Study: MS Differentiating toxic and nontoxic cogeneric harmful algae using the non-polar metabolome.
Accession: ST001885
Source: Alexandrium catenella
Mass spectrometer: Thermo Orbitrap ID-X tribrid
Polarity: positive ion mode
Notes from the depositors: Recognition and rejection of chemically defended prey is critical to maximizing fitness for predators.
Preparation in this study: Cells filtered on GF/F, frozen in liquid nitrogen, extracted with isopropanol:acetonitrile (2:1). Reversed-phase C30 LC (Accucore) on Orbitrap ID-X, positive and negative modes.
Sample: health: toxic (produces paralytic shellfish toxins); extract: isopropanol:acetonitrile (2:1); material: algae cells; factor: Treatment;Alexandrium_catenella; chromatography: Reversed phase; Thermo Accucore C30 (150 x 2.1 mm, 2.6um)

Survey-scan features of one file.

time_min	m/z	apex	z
2.18	538.810	9.5e5	2
2.18	630.421	8.3e5	-
2.18	628.442	7.1e5	1
2.18	806.520	6.6e5	1
2.18	744.505	6.6e5	1
2.19	747.498	3.6e6	2
2.19	642.458	2.4e6	1
2.19	637.305	2.0e6	1
2.19	920.588	1.3e6	1
2.19	554.426	1.0e6	1
2.19	537.811	9.2e5	2
2.19	420.332	8.0e5	-
2.20	818.542	5.1e6	1
2.20	658.510	5.0e6	1
2.20	962.547	3.6e6	1
2.20	702.536	3.5e6	1
2.20	725.485	3.2e6	2
2.20	703.471	3.0e6	2
2.20	964.563	2.7e6	1
2.20	836.552	2.4e6	1
2.20	932.588	1.5e6	1
2.20	546.400	1.5e6	1
2.20	353.389	1.3e6	1
2.20	659.445	1.3e6	2
2.20	600.411	1.1e6	-
2.20	950.599	9.1e5	1
2.20	967.503	7.0e5	1
2.20	854.518	6.9e5	1
2.20	694.466	6.9e5	2
2.20	879.566	6.3e5	-
2.20	968.555	5.9e5	1
2.21	614.484	5.0e6	1
2.21	980.558	2.8e6	1
2.21	832.557	2.5e6	1
2.21	918.573	2.2e6	1
2.21	834.573	2.2e6	1
2.21	681.458	1.8e6	2
2.21	821.561	1.7e6	1
2.21	640.204	1.6e6	1
2.21	623.178	1.1e6	1
2.21	851.571	9.7e5	-
2.21	510.400	9.1e5	1
2.21	637.432	8.9e5	2
2.21	934.604	8.6e5	1
2.21	614.426	6.9e5	1
2.21	632.393	6.0e5	-
2.21	619.439	5.9e5	-
2.22	804.562	4.0e6	1
2.22	862.568	1.3e6	1
2.22	856.534	7.6e5	-
2.22	538.372	6.2e5	-
2.22	928.563	5.7e5	1
2.23	570.458	5.1e6	1
2.23	369.384	1.8e6	1
2.23	936.583	9.5e5	-
2.23	866.599	7.3e5	-
2.23	466.374	6.2e5	-
2.23	742.510	5.6e5	-
2.23	820.557	3.3e6	-
2.23	430.389	1.8e6	1
2.23	788.567	1.1e6	1
2.23	878.563	1.0e6	-
2.23	800.493	8.0e5	-
2.23	531.387	7.8e5	-
2.23	969.518	6.6e5	-
2.23	615.405	6.2e5	-
2.24	772.521	1.2e6	1
2.24	928.613	1.1e6	2
2.24	607.183	8.3e5	-
2.25	774.552	2.3e6	1
2.25	1352.846	1.7e6	1
2.25	885.088	1.4e6	1
2.25	1357.801	1.3e6	1
2.25	821.445	1.1e6	1
2.25	906.600	1.1e6	2
2.25	487.361	9.8e5	-
2.25	684.267	8.2e5	-
2.25	736.500	7.6e5	1
2.25	510.436	6.7e5	-
2.25	652.442	6.5e5	1
2.25	764.531	6.4e5	1
2.25	936.683	5.9e5	-
2.26	680.473	5.4e6	1
2.26	816.490	4.9e6	1
2.26	798.479	4.2e6	1
2.26	803.435	3.6e6	1
2.26	694.489	3.6e6	1
2.26	582.207	3.1e6	1
2.26	898.604	3.0e6	1
2.26	371.101	2.5e6	1
2.26	805.450	2.0e6	1
2.26	862.573	1.7e6	2
2.26	892.657	1.3e6	1
2.26	466.410	1.1e6	-
2.26	882.609	1.1e6	1
2.26	443.334	1.0e6	-
2.26	421.352	8.9e5	-
2.26	736.479	8.7e5	1
2.26	781.453	8.2e5	-
2.26	612.468	8.0e5	-
2.26	537.150	7.7e5	-
2.26	846.552	7.6e5	1
2.26	641.144	6.7e5	-
2.26	882.573	6.3e5	-
2.26	822.563	5.9e5	-
2.27	388.394	4.3e6	1
2.27	666.458	2.9e6	1
2.27	840.560	2.0e6	2
2.27	819.049	1.8e6	-
2.27	381.420	1.7e6	-
2.27	848.631	1.3e6	1
2.27	765.457	1.1e6	1
2.27	696.505	7.6e5	1
2.27	718.489	7.5e5	1
2.27	562.387	7.2e5	-
2.27	826.511	7.1e5	-
2.27	901.564	6.6e5	1
2.27	914.576	6.5e5	1
2.28	394.353	3.5e6	1
2.28	636.447	2.8e6	1
2.28	377.326	2.3e6	1
2.28	804.605	2.0e6	1
2.28	862.604	1.7e6	-
2.28	746.521	1.5e6	1
2.28	732.505	1.4e6	1
2.28	800.531	1.3e6	-
2.28	422.384	9.1e5	-
2.29	854.555	2.8e6	1
2.29	682.489	1.9e6	1
2.29	625.428	7.7e5	2
2.29	1062.715	7.6e5	1
2.29	289.216	5.9e5	-
2.30	760.578	3.0e6	1
2.30	333.300	2.1e6	1
2.30	350.327	2.0e6	1
2.30	796.534	1.5e6	2
2.30	774.521	1.5e6	2
2.30	1018.689	1.1e6	1
2.30	378.358	8.6e5	-
2.30	634.408	8.1e5	-
2.30	603.415	8.1e5	2
2.30	783.552	7.6e5	-
2.30	710.484	7.2e5	1
2.30	832.536	6.9e5	-
2.30	610.431	6.8e5	-
2.30	540.374	5.9e5	-
2.30	1013.545	5.7e5	1
2.31	860.588	4.4e6	1
2.31	1008.589	3.9e6	1
2.31	716.552	3.7e6	1
2.31	800.495	3.3e6	1
2.31	772.536	2.9e6	1
2.31	992.594	2.7e6	1
2.31	990.579	2.7e6	1
2.31	820.557	2.6e6	-
2.31	974.662	1.9e6	1
2.31	918.609	1.8e6	-
2.31	501.811	1.7e6	2
2.31	752.508	1.4e6	2
2.31	818.505	1.4e6	1
2.31	900.561	1.2e6	-
2.31	494.803	1.1e6	2
2.31	978.694	9.9e5	1
2.31	940.570	6.8e5	1
2.31	581.401	6.5e5	2
2.31	916.594	6.4e5	1
2.31	833.539	6.3e5	-
2.32	672.526	4.6e6	1
2.32	804.562	4.3e6	-
2.32	840.539	2.6e6	1
2.32	930.636	2.0e6	-
2.32	502.810	1.6e6	2
2.32	816.562	1.4e6	1
2.32	934.668	1.2e6	1
2.32	784.468	1.0e6	1
2.32	714.390	1.0e6	-
2.32	1439.909	7.8e5	-
2.32	559.389	7.7e5	-
2.32	995.534	6.3e5	1
2.32	602.426	5.7e5	-
2.32	742.421	5.6e5	-
2.33	1456.936	3.2e6	1
2.33	620.393	1.5e6	1
2.33	495.802	1.2e6	2
2.33	730.495	1.1e6	2
2.33	427.303	9.6e5	-
2.33	422.348	7.7e5	-
2.33	387.311	7.3e5	-
2.34	1473.963	2.3e6	1
2.34	886.610	2.0e6	1
2.34	890.641	1.3e6	1
2.34	864.620	1.3e6	1
2.34	893.592	1.0e6	2
2.34	898.581	8.7e5	1
2.34	915.605	8.0e5	2
2.34	629.347	7.1e5	1
2.34	354.337	6.8e5	-
2.34	937.587	6.6e5	-
2.34	834.552	6.4e5	1
2.34	838.547	6.3e5	-
2.34	537.375	6.2e5	-
2.34	678.457	6.1e5	3
2.34	654.458	6.0e5	-
2.34	722.484	6.0e5	-
2.34	896.588	5.8e5	-
2.34	624.447	5.2e6	1
2.34	802.547	3.4e6	1
2.34	734.520	2.4e6	1
2.34	878.599	2.0e6	1
2.34	842.584	1.8e6	1
2.34	882.525	1.5e6	1
2.34	872.081	1.2e6	1
2.34	776.531	8.6e5	1
2.34	663.781	7.9e5	3
2.34	806.578	7.0e5	-
2.34	997.550	5.7e5	1
2.35	910.640	3.5e6	1
2.35	827.553	2.9e6	2
2.35	805.540	2.0e6	2
2.35	964.641	1.8e6	2
2.35	849.566	1.6e6	2
2.35	986.655	1.6e6	2
2.35	706.489	1.4e6	1
2.35	798.558	1.1e6	1
2.35	649.106	9.3e5	3
2.35	400.426	8.0e5	1
2.35	1008.667	7.4e5	2
2.35	589.429	7.1e5	-
2.35	803.514	6.0e5	-
2.36	942.628	2.9e6	2
2.36	802.589	1.6e6	1
2.36	545.402	1.1e6	-
2.36	754.532	8.7e5	1
2.36	968.665	6.3e5	-
2.37	783.527	2.4e6	2
2.37	720.505	2.0e6	1
2.37	761.513	1.8e6	2
2.37	758.563	1.5e6	1
2.37	1775.216	1.4e6	1
2.37	897.559	1.2e6	-
2.37	173.448	7.5e5	-
2.37	906.672	6.2e5	-
2.37	776.510	5.9e5	-
2.37	878.614	5.8e5	-
2.37	836.587	5.6e5	-
2.38	899.104	5.3e6	1
2.38	920.615	4.3e6	2
2.38	980.719	2.3e6	1
2.38	739.500	1.8e6	2
2.38	717.487	1.7e6	2
2.38	714.537	1.6e6	-
2.38	825.567	1.4e6	1
2.38	807.556	1.4e6	1
2.38	862.646	1.3e6	1
2.38	695.474	1.2e6	2
2.38	843.577	1.1e6	1
2.38	952.687	9.6e5	1
2.38	917.554	9.4e5	-
2.38	845.524	8.6e5	-
2.38	634.430	8.1e5	3
2.38	710.505	6.6e5	-
2.39	452.395	4.2e6	1
2.39	501.376	2.8e6	1
2.39	862.604	2.7e6	-
2.39	831.466	1.3e6	1
2.39	668.473	1.1e6	1
2.39	748.536	1.0e6	1
2.39	1010.656	9.2e5	1
2.39	674.439	6.4e5	-
2.40	457.350	5.3e6	1
2.40	818.542	1.9e6	-
2.40	820.557	1.8e6	-
2.40	828.526	1.7e6	1
2.40	374.307	1.4e6	-
2.40	818.620	1.3e6	1
2.40	826.511	1.2e6	1
2.40	340.394	1.1e6	-
2.40	849.476	6.5e5	1
2.40	823.576	6.4e5	-
2.41	690.533	5.5e6	-
2.41	876.589	4.8e6	2
2.41	353.266	3.5e6	1
2.41	864.583	3.5e6	1
2.41	708.544	3.4e6	-
2.41	685.578	2.9e6	-
2.41	703.588	1.9e6	-
2.41	713.511	1.9e6	1
2.41	844.521	1.9e6	-
2.41	331.284	1.6e6	1
2.41	774.594	1.6e6	1
2.41	722.520	1.5e6	1
2.41	798.573	1.4e6	1
2.41	676.479	1.3e6	1
2.41	815.527	1.3e6	1
2.41	313.274	1.3e6	-
2.41	920.587	1.3e6	-
2.41	792.562	1.1e6	1
2.41	683.543	1.1e6	-
2.41	626.484	9.6e5	1
2.41	779.550	8.6e5	-
2.41	348.311	8.5e5	-
2.41	427.195	8.2e5	-
2.41	882.549	8.0e5	1
2.41	712.515	7.7e5	-
2.41	708.505	7.2e5	-
2.41	1361.073	6.5e5	-
2.41	675.466	6.1e5	-
2.42	413.324	4.0e6	1
2.42	408.368	3.7e6	1
2.42	391.342	2.0e6	1
2.42	846.537	1.6e6	1
2.42	840.539	1.3e6	-
2.42	406.329	1.2e6	-
2.42	660.424	1.0e6	-
2.42	673.963	6.0e5	2
2.43	800.552	3.2e6	1
2.43	833.481	1.9e6	1
2.43	730.568	1.7e6	1
2.43	735.523	1.2e6	1
2.43	940.651	1.0e6	1
2.43	884.565	1.0e6	-
2.43	1603.066	8.1e5	1
2.43	654.437	6.6e5	1
2.44	583.415	2.5e6	1
2.44	408.308	2.3e6	1
2.44	760.536	1.4e6	1
2.44	828.562	1.4e6	1
2.44	822.534	1.4e6	1
2.44	950.708	1.1e6	1
2.44	582.458	8.7e5	-
2.44	369.298	7.6e5	-
2.44	691.497	6.7e5	-
2.44	1608.021	5.7e5	1
2.45	900.599	4.4e6	1
2.45	686.542	3.1e6	1
2.45	908.661	2.7e6	1
2.45	628.195	2.3e6	1
2.45	347.316	2.2e6	1
2.45	364.342	2.0e6	1
2.45	990.579	1.6e6	1
2.45	228.196	1.2e6	-
2.45	338.342	8.7e5	1
2.45	915.575	6.8e5	-
2.45	714.605	6.6e5	-
2.45	740.552	6.5e5	-
2.45	643.436	6.2e5	-
2.45	642.515	4.6e6	1
2.45	774.552	2.7e6	1
2.45	963.633	1.7e6	-
2.45	812.589	1.3e6	1
2.45	1002.680	1.2e6	1
2.45	746.015	9.7e5	2
2.45	1559.040	7.9e5	1
2.45	392.374	7.7e5	-
2.45	641.381	7.3e5	-
2.45	732.616	7.1e5	-
2.45	647.471	6.9e5	-
2.45	879.554	6.5e5	-
2.45	643.397	5.8e5	1
2.45	1760.085	5.7e5	1
2.45	430.353	5.7e5	-
2.45	861.543	5.6e5	-
2.46	1515.014	1.0e6	1
2.46	538.431	8.1e5	-
2.47	744.511	4.7e6	2
2.47	598.489	4.5e6	1
2.47	926.635	1.4e6	1
2.47	1470.987	8.7e5	1
2.47	696.526	8.3e5	1
2.47	494.405	7.4e5	-
2.47	798.479	7.0e5	1
2.48	878.614	1.4e6	1
2.48	866.578	9.6e5	1
2.48	883.570	9.0e5	-
2.49	930.426	4.4e6	1
2.49	722.497	4.1e6	2
2.49	664.478	3.1e6	1
2.49	972.473	2.1e6	1
2.49	986.488	1.5e6	1
2.49	885.368	1.4e6	1
2.49	906.646	9.4e5	1
2.49	384.347	8.2e5	-
2.49	687.800	6.6e5	-
2.49	559.418	5.6e5	-
2.50	554.463	5.4e6	1
2.50	886.583	5.3e6	1
2.50	1426.961	7.5e5	1
2.51	700.484	2.5e6	2
2.51	844.594	2.2e6	1
2.51	1382.935	6.9e5	1
2.51	566.463	6.1e5	1
2.51	1022.683	6.0e5	2
2.52	868.570	3.8e6	1
2.52	431.384	2.8e6	1
2.52	862.604	2.7e6	1
2.52	678.471	1.4e6	2
2.52	652.500	1.2e6	1
2.52	1000.671	1.1e6	2
2.52	1090.746	1.0e6	1
2.52	940.652	9.1e5	1
